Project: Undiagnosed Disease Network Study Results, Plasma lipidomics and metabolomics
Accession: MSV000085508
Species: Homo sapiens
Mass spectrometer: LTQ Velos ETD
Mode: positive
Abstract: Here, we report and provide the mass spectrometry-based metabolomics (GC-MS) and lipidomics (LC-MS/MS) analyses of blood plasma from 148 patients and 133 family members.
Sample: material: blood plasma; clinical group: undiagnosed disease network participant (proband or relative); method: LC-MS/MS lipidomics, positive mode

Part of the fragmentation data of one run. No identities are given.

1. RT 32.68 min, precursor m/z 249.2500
132.122 (1.000)
118.116 (0.275)
231.202 (0.107)
203.240 (0.023)
189.088 (0.023)

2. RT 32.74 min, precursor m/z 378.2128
360.313 (1.000)
361.249 (0.583)
318.052 (0.433)
319.177 (0.320)
99.115 (0.268)
343.251 (0.177)
115.128 (0.172)
123.138 (0.131)
320.188 (0.128)
292.921 (0.126)
101.141 (0.110)
334.200 (0.110)
342.319 (0.100)
231.263 (0.081)
316.216 (0.080)
248.219 (0.078)
296.219 (0.069)
157.137 (0.065)
141.181 (0.063)
289.352 (0.063)
195.145 (0.058)
355.780 (0.046)

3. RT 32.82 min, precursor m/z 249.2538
132.156 (1.000)
118.118 (0.300)
231.240 (0.092)
203.139 (0.026)
189.188 (0.023)
207.142 (0.022)

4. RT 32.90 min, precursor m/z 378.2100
360.224 (1.000)
361.233 (0.596)
318.113 (0.420)
319.148 (0.200)
99.119 (0.148)
343.143 (0.141)
342.198 (0.140)
320.167 (0.133)
113.094 (0.130)
248.103 (0.113)
290.280 (0.112)
315.202 (0.110)
115.114 (0.108)
293.002 (0.108)
101.087 (0.107)
97.129 (0.107)
141.030 (0.099)
157.049 (0.099)
123.135 (0.095)
332.332 (0.094)
334.120 (0.093)
321.107 (0.091)

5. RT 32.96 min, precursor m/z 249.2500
132.115 (1.000)
118.106 (0.249)
231.185 (0.095)

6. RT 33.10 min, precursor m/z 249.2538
132.101 (1.000)
118.093 (0.316)
231.100 (0.109)
203.185 (0.023)

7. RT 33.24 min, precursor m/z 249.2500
132.116 (1.000)
118.095 (0.295)
231.157 (0.101)
207.219 (0.026)
203.136 (0.021)

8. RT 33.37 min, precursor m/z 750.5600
732.760 (1.000)
690.481 (0.410)
692.488 (0.325)
733.626 (0.277)
665.481 (0.214)
731.830 (0.181)
714.531 (0.159)
715.655 (0.147)
689.687 (0.134)
662.833 (0.133)
691.406 (0.097)
693.360 (0.093)
562.309 (0.092)
581.541 (0.092)
742.184 (0.091)
666.485 (0.083)
707.505 (0.082)
676.577 (0.082)
620.535 (0.079)
723.981 (0.079)
664.729 (0.076)
704.560 (0.074)

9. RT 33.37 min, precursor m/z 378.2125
123.081 (1.000)
99.044 (0.868)
97.065 (0.670)
360.290 (0.584)
109.102 (0.580)
317.148 (0.571)
360.119 (0.521)
95.086 (0.475)
115.075 (0.449)
320.192 (0.435)
360.171 (0.417)
96.919 (0.414)
155.107 (0.399)
247.253 (0.396)
138.884 (0.395)
148.959 (0.393)
224.086 (0.332)
157.103 (0.330)

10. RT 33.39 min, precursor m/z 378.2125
360.201 (1.000)
361.165 (0.579)
319.240 (0.312)
318.168 (0.230)
99.052 (0.205)
320.180 (0.200)
343.232 (0.144)
115.131 (0.141)
113.062 (0.135)
111.090 (0.121)
248.089 (0.116)
97.109 (0.116)
332.180 (0.114)
141.156 (0.114)
333.820 (0.112)
123.090 (0.109)
290.205 (0.105)
101.138 (0.087)
157.076 (0.079)
302.153 (0.070)
195.200 (0.068)
304.159 (0.065)

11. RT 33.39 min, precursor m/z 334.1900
215.129 (1.000)
104.992 (0.220)
99.044 (0.186)
115.075 (0.157)
316.187 (0.145)
113.059 (0.135)
97.065 (0.113)
101.059 (0.110)
274.937 (0.110)
212.920 (0.098)
131.070 (0.096)
201.789 (0.093)
227.177 (0.089)
306.687 (0.088)
152.921 (0.084)
230.006 (0.077)

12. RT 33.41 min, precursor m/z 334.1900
316.209 (1.000)
317.270 (0.872)
215.161 (0.565)
274.206 (0.246)
171.076 (0.242)
101.101 (0.190)
299.141 (0.160)
123.104 (0.146)
288.286 (0.128)
246.131 (0.115)
113.125 (0.106)
157.052 (0.102)
290.336 (0.096)
202.069 (0.095)
242.896 (0.094)
276.118 (0.091)
204.126 (0.090)
131.097 (0.089)
185.155 (0.084)
249.160 (0.082)
167.125 (0.080)
109.109 (0.080)

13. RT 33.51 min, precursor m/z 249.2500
132.125 (1.000)
118.101 (0.285)
231.167 (0.093)
189.043 (0.026)
207.126 (0.023)

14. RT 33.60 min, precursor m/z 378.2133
360.347 (1.000)
361.306 (0.713)
318.173 (0.397)
319.136 (0.258)
99.070 (0.204)
97.053 (0.186)
343.253 (0.182)
115.131 (0.163)
342.123 (0.134)
157.155 (0.115)
337.213 (0.114)
113.149 (0.111)
290.220 (0.108)
320.183 (0.106)
289.185 (0.106)
195.155 (0.102)
111.095 (0.099)
141.179 (0.095)
101.126 (0.094)
123.070 (0.092)
142.117 (0.090)
316.293 (0.089)

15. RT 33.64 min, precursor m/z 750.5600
732.727 (1.000)
665.189 (0.483)
690.509 (0.408)
692.581 (0.319)
731.863 (0.287)
689.782 (0.255)
733.647 (0.255)
715.352 (0.182)
620.383 (0.146)
714.320 (0.141)
663.508 (0.132)
662.525 (0.122)
706.712 (0.121)
283.304 (0.114)
704.569 (0.110)
691.772 (0.103)
666.063 (0.100)
646.273 (0.095)
626.624 (0.082)
506.489 (0.082)
603.534 (0.081)
313.259 (0.080)

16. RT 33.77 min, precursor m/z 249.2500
132.139 (1.000)
118.118 (0.280)
231.147 (0.103)

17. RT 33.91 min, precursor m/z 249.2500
132.074 (1.000)
118.116 (0.292)
231.173 (0.109)
189.100 (0.026)

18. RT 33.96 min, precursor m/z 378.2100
360.127 (1.000)
361.261 (0.557)
317.995 (0.439)
319.129 (0.244)
115.069 (0.230)
113.051 (0.191)
320.140 (0.170)
99.067 (0.169)
343.157 (0.142)
334.171 (0.141)
141.074 (0.140)
342.281 (0.128)
97.094 (0.127)
157.069 (0.107)
336.199 (0.097)
101.134 (0.094)
292.938 (0.091)
111.021 (0.077)
289.254 (0.074)
123.163 (0.065)
290.310 (0.063)
231.060 (0.057)

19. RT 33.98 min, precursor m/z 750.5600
690.552 (1.000)
732.852 (0.890)
732.247 (0.851)
733.649 (0.620)
665.301 (0.575)
692.366 (0.483)
714.478 (0.282)
689.829 (0.233)
620.496 (0.214)
691.522 (0.207)
707.341 (0.197)
676.339 (0.159)
741.781 (0.158)
479.464 (0.143)
505.330 (0.134)
483.286 (0.133)
666.151 (0.126)
465.527 (0.125)
715.200 (0.124)
653.529 (0.120)
711.975 (0.119)
693.440 (0.119)
